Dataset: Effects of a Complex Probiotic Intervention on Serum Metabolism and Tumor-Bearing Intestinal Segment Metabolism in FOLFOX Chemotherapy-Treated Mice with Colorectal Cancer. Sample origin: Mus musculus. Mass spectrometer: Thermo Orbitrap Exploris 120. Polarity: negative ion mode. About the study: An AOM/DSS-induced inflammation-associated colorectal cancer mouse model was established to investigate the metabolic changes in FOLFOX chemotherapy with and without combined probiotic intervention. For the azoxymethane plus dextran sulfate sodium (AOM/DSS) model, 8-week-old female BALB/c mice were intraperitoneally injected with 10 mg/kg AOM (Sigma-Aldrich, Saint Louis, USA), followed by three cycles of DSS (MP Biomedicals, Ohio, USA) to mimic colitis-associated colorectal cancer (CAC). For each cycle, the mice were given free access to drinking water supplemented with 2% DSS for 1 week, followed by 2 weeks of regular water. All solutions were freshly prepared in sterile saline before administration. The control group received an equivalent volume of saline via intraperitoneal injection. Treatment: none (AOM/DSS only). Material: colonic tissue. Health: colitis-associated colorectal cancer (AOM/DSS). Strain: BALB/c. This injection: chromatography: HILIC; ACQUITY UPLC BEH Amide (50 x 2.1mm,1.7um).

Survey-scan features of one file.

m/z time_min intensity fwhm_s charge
781.499 1.83 2.6e5 4 -
805.498 1.83 2.3e5 3 1
275.022 1.83 2.2e5 5 -
166.062 1.83 1.9e5 38 -
152.995 1.83 1.9e5 7 -
473.116 1.83 1.8e5 6 -
221.154 1.83 1.5e5 18 -
351.083 1.83 1.5e5 15 -
289.067 1.83 1.4e5 27 -
272.033 1.83 1.3e5 11 -
112.040 1.83 1.3e5 18 -
250.144 1.83 1.0e5 44 -
225.051 1.83 8.5e4 5 -
536.207 1.84 8.8e5 3 1
578.293 1.84 6.4e5 3 -
488.089 1.84 6.1e5 7 1
594.270 1.84 5.8e5 3 -
83.025 1.84 5.1e5 31 -
627.324 1.84 4.8e5 2 -
510.213 1.84 4.4e5 3 -
951.570 1.84 4.0e5 3 -
629.340 1.84 3.9e5 3 -
193.001 1.84 3.7e5 21 -
75.008 1.84 3.4e5 43 -
158.061 1.84 3.0e5 44 -
552.328 1.84 2.7e5 3 -
190.017 1.84 2.4e5 4 -
855.500 1.84 2.4e5 3 1
209.045 1.84 2.2e5 21 -
889.561 1.84 2.0e5 5 -
551.085 1.84 1.7e5 13 -
194.056 1.84 1.7e5 51 -
395.032 1.84 1.5e5 18 -
148.040 1.84 1.4e5 12 -
116.035 1.84 1.2e5 34 -
458.263 1.85 8.1e5 4 1
608.390 1.85 7.1e5 3 -
494.240 1.85 6.2e5 3 -
510.318 1.85 5.8e5 3 -
109.040 1.85 4.1e5 29 -
616.261 1.85 3.8e5 3 -
596.391 1.85 3.5e5 3 -
777.573 1.85 3.5e5 3 -
600.288 1.85 2.9e5 3 -
832.507 1.85 2.0e5 4 -
241.046 1.85 1.9e5 23 -
157.994 1.85 1.4e5 47 -
269.248 1.85 1.1e5 39 -
476.276 1.86 9.0e5 4 1
838.557 1.86 6.8e5 5 1
610.296 1.86 5.4e5 3 -
602.345 1.86 4.7e5 2 -
106.041 1.86 4.0e5 12 -
985.658 1.86 3.7e5 3 1
612.314 1.86 2.6e5 3 -
622.210 1.86 1.6e5 3 -
197.056 1.86 1.4e5 22 -
782.499 1.86 1.2e5 5 -
223.019 1.86 1.1e5 3 -
220.995 1.86 7.9e4 3 -
108.020 1.87 9.4e5 4 -
152.023 1.87 8.7e5 4 -
680.352 1.87 7.8e5 3 -
560.327 1.87 6.2e5 3 -
250.950 1.87 6.2e5 4 -
621.386 1.87 5.9e5 3 -
606.375 1.87 5.4e5 3 -
534.354 1.87 4.4e5 3 -
666.357 1.87 3.9e5 3 -
452.276 1.87 3.7e5 3 -
957.628 1.87 3.7e5 6 -
779.588 1.87 2.7e5 3 -
275.008 1.87 1.7e5 3 -
682.330 1.87 1.1e5 5 -
833.515 1.88 9.7e5 3 -
508.338 1.88 4.8e5 3 -
596.426 1.88 4.6e5 4 -
95.025 1.88 2.7e5 35 -
102.027 1.88 2.6e5 11 -
158.988 1.88 2.1e5 36 -
251.976 1.88 2.0e5 3 -
414.125 1.88 2.0e5 3 -
283.027 1.88 1.5e5 5 -
788.542 1.89 8.5e5 4 1
171.040 1.89 5.7e5 10 -
786.527 1.89 4.5e5 3 1
853.431 1.89 4.2e5 3 -
594.411 1.89 4.1e5 3 -
98.028 1.89 1.7e5 11 -
350.057 1.89 1.6e5 18 -
127.051 1.89 1.5e5 11 -
299.004 1.89 1.2e5 4 -
253.039 1.89 1.1e5 24 -
704.361 1.90 1.0e6 4 1
506.323 1.90 7.7e5 3 -
289.054 1.90 4.4e5 3 -
441.087 1.90 3.9e5 3 -
409.083 1.90 3.7e5 3 -
325.031 1.90 3.7e5 10 -
235.108 1.90 3.4e5 3 -
